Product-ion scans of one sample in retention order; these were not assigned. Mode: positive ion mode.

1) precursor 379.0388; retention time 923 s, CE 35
Product m/z	310.9988	310.0232
I	100	40

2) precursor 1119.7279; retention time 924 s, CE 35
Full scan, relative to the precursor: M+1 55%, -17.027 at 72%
Product m/z	1084.8995
I	100

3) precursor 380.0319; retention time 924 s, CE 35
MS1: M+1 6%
Product m/z	311.9532	311.2131
I	100	14

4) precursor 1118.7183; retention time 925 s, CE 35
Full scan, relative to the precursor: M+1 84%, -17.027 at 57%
Product m/z	1033.8033
I	100

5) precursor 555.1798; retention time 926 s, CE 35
Product m/z	548.4996	540.3781	539.4981	538.1333	536.9093	531.7639	528.8369	527.8318	526.4178	524.1631	520.6013	519.6547	512.0302	508.8050	505.9078	496.1742	473.3164	467.0718	458.1057	442.7893	441.0672	434.1286	427.2735	407.1409	372.0935	371.0663	356.0105	351.8499	251.3072
I	6	9	15	19	34	6	7	11	12	6	6	41	6	23	5	6	4	9	5	4	8	15	5	21	100	58	16	5	5

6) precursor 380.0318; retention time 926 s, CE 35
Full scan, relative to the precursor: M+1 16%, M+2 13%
Product m/z	311.8800
I	100

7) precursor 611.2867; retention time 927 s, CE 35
Product m/z	579.3111	578.2589	450.2889	449.1852	448.1667	437.1931	436.3366	435.4627	399.2498	398.2337	397.2117	369.3082	368.2432	366.2206	365.1683	236.2022	196.0610	195.0792
I	11	35	17	100	47	14	8	5	19	99	43	11	7	13	6	6	7	14

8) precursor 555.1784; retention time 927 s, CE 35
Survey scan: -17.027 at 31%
Product m/z	540.5620	539.6722	538.3022	537.2787	536.1714	534.2512	533.3670	532.3403	531.1452	527.9991	527.0617	525.9900	519.9426	512.0671	509.4139	508.5115	505.8391	491.1504	489.7719	480.9450	474.9300	464.9255	462.4507	457.5414	452.4432	451.6699	439.0562	427.0864	426.1403	424.4344	372.0358	370.9288	356.2183	355.0296	312.1599	268.2326
I	10	35	9	32	8	7	6	15	18	11	16	11	33	13	24	25	8	6	19	14	8	6	10	12	26	15	6	10	10	10	100	29	19	12	8	8

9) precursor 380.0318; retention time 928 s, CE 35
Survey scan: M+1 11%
Product m/z	311.9149
I	100

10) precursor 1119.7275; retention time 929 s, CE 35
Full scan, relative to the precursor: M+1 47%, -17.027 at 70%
Product m/z	968.2505	647.5701
I	48	100

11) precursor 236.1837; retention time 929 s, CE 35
Product m/z	166.1552	151.0489
I	100	8

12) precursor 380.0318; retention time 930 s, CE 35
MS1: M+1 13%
Product m/z	311.9562	311.1457
I	100	17

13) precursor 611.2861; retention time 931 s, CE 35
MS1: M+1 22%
Product m/z	593.1955	579.2635	578.2332	450.2380	449.1982	448.2020	437.2252	436.1925	399.2853	398.2427	397.2354	369.2056	368.2262	366.2413	365.2675	236.2201	196.1888	195.1128
I	5	7	32	17	96	40	11	6	15	100	43	10	6	13	6	6	4	14

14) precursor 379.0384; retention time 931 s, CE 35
Product m/z	310.9857	309.9851
I	100	34

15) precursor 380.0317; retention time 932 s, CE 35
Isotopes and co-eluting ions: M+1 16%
Product m/z	311.9191
I	100

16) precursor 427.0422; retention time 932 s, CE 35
Product m/z	412.0663	410.9544	396.1448	395.0474	381.0929	380.0706	368.0756	278.1117
I	44	100	9	4	9	14	4	19

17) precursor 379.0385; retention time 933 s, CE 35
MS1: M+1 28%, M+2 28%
Product m/z	310.9312	309.9622
I	100	39

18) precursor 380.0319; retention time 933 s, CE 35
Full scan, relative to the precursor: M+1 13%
Product m/z	311.9312
I	100

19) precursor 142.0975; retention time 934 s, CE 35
Product m/z	113.9930	97.9717
I	9	100

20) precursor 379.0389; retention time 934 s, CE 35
Product m/z	310.9299	310.0004
I	100	36

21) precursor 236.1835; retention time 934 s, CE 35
Product m/z	166.0936	151.0854
I	100	9

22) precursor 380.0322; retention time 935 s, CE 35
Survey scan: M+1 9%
Product m/z	311.9444	311.1867
I	100	21

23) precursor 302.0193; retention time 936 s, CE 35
Product m/z	278.7702	260.8043
I	27	100

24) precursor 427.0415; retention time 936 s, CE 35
Product m/z	412.0049	410.9336	409.0783	395.0416	381.0529	380.1564	278.1475
I	40	100	10	6	8	7	7

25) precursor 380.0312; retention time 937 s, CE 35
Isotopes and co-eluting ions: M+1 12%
Product m/z	311.9117
I	100

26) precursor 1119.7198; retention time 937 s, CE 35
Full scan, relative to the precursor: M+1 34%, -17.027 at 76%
Product m/z	1105.2401	1104.4705	763.0664
I	100	71	91

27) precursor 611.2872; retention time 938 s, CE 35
Product m/z	593.2979	579.2941	578.2399	450.1826	449.2006	448.2289	437.1883	436.4305	399.2540	398.2407	397.2758	369.3059	368.3379	366.3446	365.1792	237.2513	236.2713	196.1740	195.1176
I	4	8	30	26	100	43	13	8	22	97	42	11	5	15	7	4	5	7	14

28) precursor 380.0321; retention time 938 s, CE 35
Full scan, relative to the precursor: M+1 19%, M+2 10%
Product m/z	311.9028
I	100

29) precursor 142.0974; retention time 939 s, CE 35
Product m/z	114.0810	97.9553
I	7	100

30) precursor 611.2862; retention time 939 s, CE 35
Product m/z	593.1805	579.3341	578.2524	450.2346	449.2596	448.1888	437.1188	436.1854	399.2552	398.2625	397.1740	369.1650	367.3115	366.2051	365.3267	237.0598	236.0529	196.1227	195.0745
I	6	11	30	24	100	40	14	6	16	94	37	8	6	9	5	5	6	6	13

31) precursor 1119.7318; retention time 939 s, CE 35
Product m/z	1103.9427	1056.6626	973.1913	952.7637	887.7664	649.2343
I	25	68	34	46	36	100

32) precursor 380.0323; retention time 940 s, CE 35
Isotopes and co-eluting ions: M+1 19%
Product m/z	311.9265
I	100

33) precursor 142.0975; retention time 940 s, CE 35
Product m/z	114.0695	97.9864
I	8	100

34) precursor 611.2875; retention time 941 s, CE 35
Product m/z	593.2365	579.2364	578.1951	450.1918	449.1913	448.1791	437.1870	436.2713	399.2225	398.2087	397.2056	369.2667	368.4284	367.3090	366.2025	365.2131	237.1250	236.1447	196.1867	195.1079
I	6	11	38	32	96	42	16	7	21	100	50	9	6	5	12	6	5	6	4	14

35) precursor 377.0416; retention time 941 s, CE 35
Product m/z	308.9990	307.9602
I	100	33

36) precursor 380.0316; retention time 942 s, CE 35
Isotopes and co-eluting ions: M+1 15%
Product m/z	311.9120
I	100

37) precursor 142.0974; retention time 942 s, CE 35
Product m/z	113.9553	98.1020
I	7	100

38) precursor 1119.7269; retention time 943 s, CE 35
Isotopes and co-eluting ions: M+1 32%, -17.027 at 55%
Product m/z	1101.7568	768.9928
I	100	90

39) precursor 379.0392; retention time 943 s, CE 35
Product m/z	310.9573	309.9701
I	100	36

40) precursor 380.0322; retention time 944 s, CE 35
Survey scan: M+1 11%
Product m/z	311.8650
I	100

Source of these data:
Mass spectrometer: LTQ-FT (Thermo Fisher Scientific)
Sample: a blank or control run
Study: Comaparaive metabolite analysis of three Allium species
